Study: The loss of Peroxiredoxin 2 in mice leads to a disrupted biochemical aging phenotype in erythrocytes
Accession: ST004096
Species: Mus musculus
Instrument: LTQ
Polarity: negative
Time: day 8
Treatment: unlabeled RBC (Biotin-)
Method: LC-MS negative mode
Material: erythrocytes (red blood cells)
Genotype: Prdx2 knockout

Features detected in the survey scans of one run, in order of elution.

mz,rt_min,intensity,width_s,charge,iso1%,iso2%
292.3,5.55,3.6e3,2,-,-,-
427.2,5.56,1.2e4,5,-,-,-
400.0,5.56,9.7e3,3,-,-,-
695.5,5.56,5.9e3,2,-,-,-
581.1,5.56,5.3e3,3,-,-,-
661.7,5.56,5.1e3,5,-,-,-
455.5,5.56,5.0e3,3,-,-,-
208.2,5.56,1.4e4,5,-,-,-
709.3,5.56,7.6e3,5,-,-,-
652.8,5.56,6.7e3,3,-,-,-
261.3,5.56,6.7e3,3,-,-,-
224.3,5.56,4.5e3,8,-,-,-
688.3,5.56,4.1e3,3,-,-,-
226.1,5.56,4.0e3,5,-,-,-
218.2,5.56,3.6e3,4,-,-,-
896.3,5.56,3.2e3,2,-,-,-
735.6,5.56,2.8e3,3,-,-,-
506.5,5.57,1.5e4,2,-,-,-
392.3,5.57,1.0e4,4,-,-,-
461.4,5.57,9.8e3,11,-,-,-
867.6,5.57,7.9e3,6,-,-,-
711.1,5.57,7.8e3,2,-,-,-
455.0,5.57,7.8e3,5,-,-,-
251.3,5.57,6.2e3,7,-,-,-
826.5,5.57,6.1e3,3,-,-,-
274.5,5.57,4.0e3,4,-,-,-
545.6,5.57,3.7e3,4,-,-,-
409.4,5.57,1.3e4,8,-,-,-
340.5,5.57,1.0e4,2,-,-,-
858.1,5.57,1.0e4,2,-,-,-
664.8,5.57,8.6e3,9,-,-,-
424.4,5.57,6.5e3,3,-,-,-
450.4,5.57,5.5e3,3,-,-,-
495.3,5.57,5.5e3,2,-,-,-
676.6,5.57,5.1e3,4,-,-,-
503.4,5.57,4.5e3,5,-,-,-
597.9,5.57,4.5e3,2,-,-,-
470.8,5.57,3.8e3,2,-,-,-
441.4,5.58,1.4e4,2,-,-,-
412.8,5.58,9.9e3,4,-,-,-
